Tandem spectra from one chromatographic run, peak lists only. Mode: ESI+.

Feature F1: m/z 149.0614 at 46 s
104.997 (4.78), 105.034 (40.43), 113.961 (25.00), 119.866 (9.56), 131.949 (16.54), 131.972 (12.87), 149.061 (100.00)

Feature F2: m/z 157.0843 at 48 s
79.993 (19.08), 157.086 (100.00)

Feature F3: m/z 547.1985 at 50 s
211.095 (3.67), 215.008 (2.49), 229.031 (2.30), 229.923 (3.48), 233.082 (20.95), 234.076 (2.18), 237.114 (3.85), 283.071 (2.42), 289.934 (3.05), 301.134 (2.61), 336.974 (2.49), 337.016 (7.71), 337.051 (8.02), 337.102 (100.00), 337.880 (2.42), 338.102 (24.73), 338.159 (2.55), 338.969 (2.73), 339.112 (5.22), 339.143 (2.92), 347.810 (2.73), 401.878 (2.98)

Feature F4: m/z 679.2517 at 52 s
219.054 (2.50), 317.924 (2.08), 321.210 (2.61), 336.990 (5.27), 337.015 (2.50), 337.048 (8.04), 337.109 (68.31), 338.109 (17.83), 339.067 (3.46), 339.100 (6.34), 340.122 (3.56), 364.991 (4.74), 365.137 (100.00), 366.090 (2.34), 366.139 (31.76), 367.141 (3.67), 435.107 (2.66), 640.297 (2.98)

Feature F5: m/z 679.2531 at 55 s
163.074 (3.95), 203.064 (2.76), 223.057 (3.83), 231.058 (2.38), 233.052 (2.82), 247.083 (2.38), 251.026 (4.02), 323.073 (2.45), 337.106 (74.85), 338.105 (21.33), 352.961 (3.70), 360.968 (2.89), 365.135 (100.00), 366.139 (23.46), 368.015 (3.33), 413.042 (2.57), 447.065 (2.70), 451.079 (3.01), 465.055 (3.51), 466.932 (4.33), 469.055 (5.08), 507.307 (2.38)

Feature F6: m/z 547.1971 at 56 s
149.023 (4.42), 175.997 (3.41), 230.858 (3.02), 233.078 (12.15), 256.991 (2.07), 284.983 (3.70), 285.985 (2.13), 301.144 (2.35), 305.062 (3.08), 307.158 (2.80), 321.184 (3.19), 337.105 (100.00), 338.108 (14.05), 365.069 (2.85), 365.107 (2.29), 371.312 (2.13), 373.192 (2.91), 415.048 (2.74), 415.141 (3.70), 514.064 (2.13)

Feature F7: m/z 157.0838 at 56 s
113.068 (12.26), 140.072 (17.82), 157.082 (100.00)

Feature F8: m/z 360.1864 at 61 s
163.072 (100.00), 164.067 (57.86), 164.979 (5.39), 207.055 (17.65), 267.085 (31.86), 268.053 (19.60), 340.960 (26.95)

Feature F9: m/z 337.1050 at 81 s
337.040 (11.18), 337.106 (100.00), 337.391 (1.70)

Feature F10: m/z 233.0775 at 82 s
225.029 (1.70), 233.081 (100.00)

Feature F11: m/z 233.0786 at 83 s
96.213 (100.00)

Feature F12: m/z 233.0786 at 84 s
197.121 (100.00)

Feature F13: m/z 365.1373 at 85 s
337.120 (96.44), 339.210 (100.00), 341.091 (87.54), 358.323 (48.22)

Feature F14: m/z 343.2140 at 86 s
105.036 (17.79), 106.038 (15.21), 163.006 (12.63), 163.079 (83.01), 163.156 (5.15), 164.072 (12.89), 183.013 (8.50), 183.097 (100.00)

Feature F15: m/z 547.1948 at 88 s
207.071 (11.19), 233.073 (32.59), 234.065 (8.27), 337.098 (100.00), 338.108 (38.70), 339.107 (6.32), 356.137 (5.35), 365.126 (7.79), 415.122 (11.44)

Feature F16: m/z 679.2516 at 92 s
185.051 (8.70), 239.133 (6.67), 329.002 (5.55), 337.048 (2.96), 337.104 (68.16), 338.095 (7.41), 340.122 (9.63), 361.188 (6.30), 365.057 (8.33), 365.138 (100.00), 366.142 (25.20), 367.067 (4.82), 367.145 (15.93), 368.424 (5.55), 402.269 (4.26), 591.155 (5.74)

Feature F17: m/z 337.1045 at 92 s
336.893 (6.08), 337.104 (100.00), 337.175 (11.57), 337.261 (3.14)

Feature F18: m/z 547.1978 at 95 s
233.045 (13.72), 233.076 (18.88), 311.176 (14.11), 317.181 (5.17), 336.988 (4.97), 337.062 (19.48), 337.105 (100.00), 337.197 (3.98), 338.066 (11.13), 338.106 (55.08), 339.090 (9.94), 399.112 (10.93), 400.961 (10.14), 485.736 (2.19)

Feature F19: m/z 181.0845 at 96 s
181.086 (100.00), 181.461 (5.42)

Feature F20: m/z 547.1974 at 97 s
231.102 (7.34), 233.046 (8.98), 233.083 (16.16), 245.076 (9.28), 313.140 (6.88), 337.102 (100.00), 338.070 (12.13), 338.105 (44.46), 339.101 (4.94), 365.138 (9.13), 387.211 (11.08), 407.076 (8.08), 485.070 (5.39), 527.103 (7.04)

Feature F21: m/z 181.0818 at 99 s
180.872 (7.02), 181.083 (100.00)

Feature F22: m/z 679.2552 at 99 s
337.102 (50.54), 338.101 (14.27), 339.095 (3.37), 365.090 (12.78), 365.131 (100.00), 366.079 (3.96), 366.142 (13.88), 367.147 (4.86), 384.955 (2.58), 389.100 (4.36), 407.860 (3.27), 420.108 (3.47), 453.108 (4.96), 522.118 (3.96), 523.294 (4.66)

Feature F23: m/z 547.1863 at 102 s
195.067 (5.09), 233.033 (10.02), 233.085 (26.88), 245.051 (6.52), 283.028 (4.13), 311.182 (7.15), 337.106 (100.00), 338.026 (6.36), 338.099 (21.78), 338.116 (22.09), 339.216 (5.72), 344.703 (2.86), 365.130 (6.52), 527.145 (7.79)

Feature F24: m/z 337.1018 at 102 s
181.079 (10.85), 337.102 (100.00)

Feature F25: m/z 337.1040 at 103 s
337.048 (21.92), 337.100 (100.00)

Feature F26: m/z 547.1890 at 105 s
233.078 (13.75), 263.012 (5.58), 266.068 (5.99), 288.099 (3.82), 336.918 (3.92), 337.102 (100.00), 337.998 (2.58), 338.116 (12.29), 338.975 (5.27), 339.325 (2.79), 339.884 (2.38), 340.709 (4.13), 377.004 (4.03), 385.107 (4.03), 407.064 (3.41)

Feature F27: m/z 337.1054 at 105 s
151.054 (100.00), 203.841 (61.81), 334.692 (30.91)

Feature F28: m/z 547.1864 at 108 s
158.199 (4.34), 231.070 (6.38), 233.016 (4.08), 233.080 (46.80), 234.068 (6.38), 337.029 (5.48), 337.102 (100.00), 338.102 (30.62), 339.102 (8.42), 358.374 (2.42), 510.130 (4.34)

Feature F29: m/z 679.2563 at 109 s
243.104 (3.74), 323.145 (2.77), 336.994 (3.99), 337.065 (10.56), 337.106 (41.85), 338.001 (3.74), 338.097 (11.27), 365.057 (2.51), 365.136 (100.00), 366.113 (3.28), 366.145 (13.39), 367.106 (3.48), 369.222 (3.03), 511.191 (2.83)

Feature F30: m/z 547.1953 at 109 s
121.063 (9.88), 233.083 (16.81), 337.102 (100.00), 338.110 (28.76), 339.088 (6.07), 348.986 (4.16), 354.221 (6.41)

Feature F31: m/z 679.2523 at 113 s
239.056 (2.91), 285.040 (5.50), 336.972 (4.67), 337.070 (15.58), 337.107 (44.24), 337.987 (4.15), 338.072 (3.63), 338.121 (7.58), 363.256 (3.12), 364.978 (3.43), 365.081 (9.14), 365.134 (100.00), 366.040 (4.88), 366.101 (8.83), 366.148 (33.33), 367.143 (6.44), 368.112 (4.15), 391.097 (4.78), 397.044 (4.36), 405.093 (4.98), 638.589 (3.12)

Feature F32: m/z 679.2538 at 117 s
163.033 (5.13), 207.057 (4.93), 261.096 (6.38), 269.048 (5.32), 292.081 (4.35), 337.107 (48.83), 338.108 (13.93), 340.116 (4.35), 344.375 (3.87), 364.921 (4.93), 365.133 (100.00), 366.126 (12.67), 367.127 (9.77), 367.196 (2.90), 421.123 (3.87), 445.103 (3.19), 447.109 (3.87), 505.126 (2.80), 506.001 (3.77), 517.127 (5.32), 639.977 (3.19)

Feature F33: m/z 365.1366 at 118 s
339.223 (8.44), 363.004 (6.65), 365.141 (100.00)

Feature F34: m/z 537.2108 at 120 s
223.098 (5.53), 224.097 (4.70), 225.122 (7.73), 261.055 (6.68), 267.123 (5.53), 291.088 (3.65), 303.076 (2.82), 319.063 (6.47), 337.048 (12.32), 337.104 (100.00), 338.098 (13.46), 339.101 (3.03), 339.156 (5.11), 397.087 (2.40), 479.110 (2.09)

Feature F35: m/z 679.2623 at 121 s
139.043 (10.89), 163.076 (5.11), 165.214 (4.33), 257.142 (4.33), 292.096 (4.78), 301.044 (4.78), 335.134 (6.00), 337.106 (100.00), 338.101 (10.55), 339.417 (2.11), 340.067 (4.44), 346.010 (2.67), 363.866 (5.55), 364.192 (5.11), 365.085 (18.33), 365.140 (77.98), 366.093 (7.78), 366.137 (13.00), 367.129 (3.78), 368.752 (3.00), 384.746 (3.78)

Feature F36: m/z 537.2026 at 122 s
139.042 (7.56), 180.955 (4.71), 219.037 (6.99), 221.073 (6.27), 223.061 (6.99), 233.077 (4.42), 247.236 (6.85), 250.301 (4.85), 273.048 (6.27), 279.231 (4.85), 285.067 (11.27), 303.077 (8.84), 336.996 (4.57), 337.042 (15.69), 337.105 (100.00), 338.113 (29.10), 339.114 (6.42), 339.194 (8.13), 365.109 (3.85), 365.698 (3.85), 435.110 (4.71), 435.139 (4.99)

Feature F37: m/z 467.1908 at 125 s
167.072 (7.29), 170.051 (6.73), 183.076 (9.34), 225.074 (14.77), 261.122 (7.10), 267.121 (8.60), 296.078 (9.34), 298.102 (10.66), 301.260 (5.05), 321.112 (8.22), 339.093 (6.73), 365.145 (7.10), 382.122 (7.67), 399.080 (4.30), 433.113 (12.34), 449.179 (9.91), 467.185 (100.00)

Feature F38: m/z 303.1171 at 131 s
137.062 (100.00), 173.101 (14.44), 183.041 (10.69), 198.052 (17.92), 213.069 (12.30), 251.161 (10.42), 274.121 (12.30), 281.098 (12.30), 284.168 (13.37), 286.123 (11.50)

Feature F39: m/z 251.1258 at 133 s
153.049 (7.60), 169.097 (6.23), 204.098 (4.86), 215.130 (6.36), 223.085 (6.61), 235.104 (5.36), 239.950 (2.37), 247.088 (4.36), 251.126 (100.00)

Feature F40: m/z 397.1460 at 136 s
167.069 (14.53), 173.048 (16.44), 183.095 (13.70), 186.162 (5.75), 187.096 (18.91), 199.087 (10.96), 208.999 (13.98), 209.076 (100.00), 213.120 (4.38), 235.040 (25.76), 235.067 (10.41), 241.975 (10.14), 267.074 (8.22), 395.176 (10.69), 395.213 (6.03), 397.144 (56.69)

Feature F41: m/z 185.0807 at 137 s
123.078 (6.10), 125.057 (6.79), 139.026 (2.44), 153.007 (8.89), 153.055 (24.05), 154.022 (13.24), 185.078 (100.00)

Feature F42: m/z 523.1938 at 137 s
179.044 (9.34), 185.077 (13.29), 195.094 (10.28), 209.079 (22.79), 229.039 (12.98), 230.033 (6.33), 266.131 (9.34), 277.094 (7.59), 281.102 (7.75), 294.030 (10.44), 294.193 (5.54), 309.134 (6.17), 336.989 (8.07), 337.047 (22.31), 337.105 (100.00), 337.955 (6.01), 338.100 (7.75), 339.166 (5.70), 347.130 (5.38), 382.241 (4.59), 414.104 (6.81), 485.149 (6.81)

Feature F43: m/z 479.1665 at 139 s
139.075 (20.15), 185.073 (10.45), 190.059 (17.16), 195.065 (23.88), 197.072 (15.67), 205.114 (22.77), 206.954 (16.04), 210.080 (18.29), 227.073 (5.22), 233.065 (16.80), 233.091 (29.86), 233.759 (5.97), 234.092 (23.13), 245.126 (8.95), 251.117 (100.00), 252.123 (19.78), 267.154 (9.33), 286.049 (6.71), 311.016 (11.57), 350.189 (5.22), 421.225 (7.09)

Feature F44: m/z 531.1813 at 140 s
145.057 (84.88), 189.053 (78.81), 195.137 (100.00), 199.061 (89.43), 204.085 (62.11), 217.084 (60.60), 225.104 (39.40), 229.125 (77.29), 255.005 (60.60), 261.046 (68.18), 275.090 (89.43), 277.107 (72.74), 278.055 (96.96), 295.115 (63.63), 297.137 (92.47), 317.046 (74.25), 337.066 (57.56), 357.177 (80.33), 468.248 (50.00), 512.294 (63.63), 529.094 (37.89), 529.198 (57.56)

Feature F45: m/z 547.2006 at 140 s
163.044 (5.18), 181.054 (6.31), 197.065 (6.31), 217.100 (4.14), 219.102 (5.46), 231.031 (3.67), 232.159 (3.58), 233.079 (20.43), 235.073 (3.01), 251.110 (8.85), 261.011 (4.43), 261.056 (5.65), 271.078 (3.67), 303.079 (3.20), 307.142 (4.90), 315.139 (3.49), 336.977 (4.05), 337.037 (7.91), 337.107 (100.00), 338.111 (14.69), 339.129 (3.11), 340.108 (3.30)

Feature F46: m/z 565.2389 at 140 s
172.986 (12.84), 195.098 (12.84), 196.114 (11.36), 227.129 (12.35), 235.124 (16.78), 251.125 (100.00), 253.134 (13.33), 261.103 (14.82), 280.085 (15.81), 290.100 (11.85), 302.074 (15.06), 309.136 (11.85), 313.148 (12.10), 323.155 (10.86), 324.147 (17.53), 337.102 (26.90), 365.100 (16.05), 365.142 (20.50), 384.149 (11.11), 394.098 (9.88), 432.096 (10.37), 517.120 (11.11)

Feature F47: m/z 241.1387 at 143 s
105.024 (5.44), 118.096 (27.73), 140.099 (27.22), 172.101 (17.32), 180.103 (23.77), 214.125 (27.22), 223.101 (30.20), 241.139 (100.00)

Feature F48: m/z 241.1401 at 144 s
84.076 (7.37), 107.075 (25.66), 119.085 (29.49), 153.126 (11.21), 164.004 (4.72), 171.071 (11.21), 183.061 (14.16), 205.073 (9.44), 207.145 (34.81), 241.137 (100.00)

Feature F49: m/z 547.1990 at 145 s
161.127 (5.15), 163.078 (10.06), 187.093 (10.18), 201.159 (5.93), 230.005 (6.04), 233.079 (20.02), 260.130 (7.27), 283.147 (5.03), 301.148 (8.17), 311.114 (6.71), 326.146 (6.82), 330.951 (5.37), 337.106 (100.00), 338.115 (14.99), 339.086 (6.26), 341.158 (5.93), 357.171 (5.48), 362.000 (5.26), 365.084 (10.52), 365.135 (13.76), 514.139 (5.15), 544.208 (5.26)

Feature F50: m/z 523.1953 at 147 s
167.023 (39.31), 225.150 (27.08), 243.127 (28.39), 251.050 (23.58), 253.034 (19.65), 261.102 (20.52), 265.106 (22.27), 270.102 (24.02), 283.105 (20.96), 283.150 (53.71), 284.142 (22.27), 307.110 (23.14), 337.037 (24.89), 337.065 (32.74), 337.101 (100.00), 338.100 (28.39), 338.133 (24.89), 357.101 (30.57), 373.149 (26.20), 397.070 (27.08), 434.103 (20.96), 507.448 (22.71)

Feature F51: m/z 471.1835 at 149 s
83.027 (25.68), 141.090 (18.97), 185.043 (24.51), 191.050 (21.34), 210.083 (18.18), 233.082 (52.20), 234.043 (18.18), 234.076 (32.01), 235.064 (30.83), 239.089 (23.32), 261.094 (20.15), 261.119 (20.15), 263.116 (21.34), 283.140 (49.02), 302.098 (16.99), 307.116 (17.40), 356.054 (19.37), 377.215 (19.76), 402.121 (18.97), 420.225 (19.37), 469.192 (17.40), 471.185 (100.00)

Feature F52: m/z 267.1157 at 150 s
112.066 (19.26), 123.077 (39.26), 139.035 (45.92), 146.071 (21.48), 156.998 (37.77), 163.117 (39.99), 169.048 (36.30), 171.065 (8.89), 188.076 (24.44), 194.067 (41.48), 198.076 (32.59), 201.104 (32.59), 223.094 (29.64), 231.145 (42.97), 233.022 (20.00), 249.051 (76.32), 249.091 (79.25), 249.113 (100.00), 265.149 (25.20), 267.118 (73.34)

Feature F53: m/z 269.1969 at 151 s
103.064 (2.85), 105.038 (3.45), 112.048 (1.63), 112.088 (24.08), 113.073 (2.80), 113.090 (7.10), 125.088 (1.77), 154.093 (2.61), 160.092 (2.89), 183.143 (1.91), 189.053 (2.38), 205.117 (2.19), 217.109 (1.82), 217.152 (3.13), 247.036 (2.24), 251.131 (1.82), 252.166 (1.26), 253.932 (0.56), 269.198 (100.00)

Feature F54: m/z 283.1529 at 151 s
85.103 (39.02), 99.045 (29.26), 111.122 (48.76), 133.110 (21.94), 149.095 (25.60), 164.154 (23.17), 193.114 (22.57), 195.138 (31.09), 204.064 (43.89), 205.093 (31.70), 221.088 (27.43), 247.095 (25.60), 247.220 (40.83), 247.252 (32.92), 251.067 (34.75), 251.127 (27.43), 259.050 (21.34), 265.129 (100.00), 265.253 (69.51), 266.125 (28.66), 266.192 (23.17), 281.143 (40.83)

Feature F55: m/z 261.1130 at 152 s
227.160 (12.23), 237.101 (11.97), 243.131 (12.77), 261.111 (100.00)

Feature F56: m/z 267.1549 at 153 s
105.039 (13.73), 193.103 (8.95), 242.305 (8.31), 248.237 (19.81), 249.057 (13.42), 265.135 (11.82), 267.153 (100.00)

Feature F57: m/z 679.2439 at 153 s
137.063 (4.47), 209.112 (3.11), 229.018 (3.24), 269.090 (2.85), 281.127 (3.56), 289.106 (3.05), 337.103 (58.94), 338.102 (8.75), 339.119 (3.18), 353.131 (2.72), 353.165 (3.05), 365.026 (3.44), 365.131 (100.00), 366.137 (22.88), 367.140 (6.74), 367.207 (3.50), 369.191 (3.82), 376.042 (3.63), 442.181 (4.34), 463.138 (2.85), 483.652 (3.69), 525.113 (3.24)

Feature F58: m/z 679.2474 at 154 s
145.083 (6.35), 200.130 (4.33), 213.118 (4.49), 250.084 (6.04), 257.016 (3.79), 335.071 (4.49), 336.744 (4.64), 337.054 (8.67), 337.104 (43.51), 338.085 (9.13), 338.117 (8.59), 339.114 (5.65), 339.155 (4.18), 365.134 (100.00), 366.077 (4.10), 366.145 (16.64), 367.121 (5.80), 367.154 (6.58), 368.087 (3.79), 418.162 (5.26), 483.140 (3.64), 503.181 (3.87)

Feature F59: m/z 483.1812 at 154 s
153.021 (13.29), 199.080 (21.45), 218.026 (12.38), 233.051 (15.71), 251.083 (17.22), 256.115 (11.78), 265.102 (13.29), 267.161 (22.06), 275.119 (16.02), 278.094 (14.20), 281.137 (17.22), 283.115 (29.61), 284.135 (13.89), 297.128 (12.68), 298.156 (14.50), 339.122 (14.50), 351.115 (12.68), 351.172 (21.14), 368.043 (14.50), 440.031 (12.99), 481.156 (25.07), 483.174 (100.00)

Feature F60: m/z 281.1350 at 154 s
111.075 (67.82), 153.083 (65.53), 157.114 (52.88), 206.084 (87.35), 217.129 (44.82), 221.046 (35.62), 221.218 (66.65), 223.089 (64.36), 225.109 (83.89), 227.070 (39.09), 247.222 (42.53), 253.072 (44.82), 262.101 (41.38), 265.143 (77.00), 265.250 (100.00)

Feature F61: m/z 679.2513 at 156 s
167.106 (4.52), 189.082 (4.93), 212.062 (4.84), 219.126 (4.93), 225.146 (5.50), 243.094 (4.93), 284.194 (4.76), 301.105 (4.76), 305.181 (4.76), 337.008 (6.24), 337.033 (7.06), 337.101 (37.18), 338.085 (7.97), 338.109 (14.61), 340.189 (5.75), 365.012 (5.26), 365.062 (8.46), 365.139 (100.00), 366.145 (18.14), 369.185 (4.35), 369.225 (7.88), 631.117 (4.35)

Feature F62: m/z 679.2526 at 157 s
181.048 (4.01), 181.087 (4.09), 289.085 (4.58), 293.033 (5.89), 297.214 (4.91), 311.048 (3.92), 336.759 (5.73), 337.105 (42.77), 338.075 (14.06), 339.131 (5.48), 339.186 (6.46), 349.118 (5.64), 365.059 (10.38), 365.133 (100.00), 365.198 (6.71), 366.134 (16.76), 367.084 (4.01), 367.170 (5.48), 369.212 (4.01), 429.089 (4.25), 548.231 (4.17), 677.102 (4.82)

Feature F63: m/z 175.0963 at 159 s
111.081 (20.65), 121.013 (7.48), 139.034 (7.64), 139.072 (5.39), 152.015 (4.79), 157.081 (16.77), 158.088 (11.23), 175.099 (100.00)

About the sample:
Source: Homo sapiens
Mass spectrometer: maXis
Study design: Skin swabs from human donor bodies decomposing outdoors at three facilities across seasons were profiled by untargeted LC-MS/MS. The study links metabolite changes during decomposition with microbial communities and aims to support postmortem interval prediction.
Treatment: decomposition of donor body outdoors
Clinical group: deceased
Material: skin swab
Extract: 80% methanol
Method: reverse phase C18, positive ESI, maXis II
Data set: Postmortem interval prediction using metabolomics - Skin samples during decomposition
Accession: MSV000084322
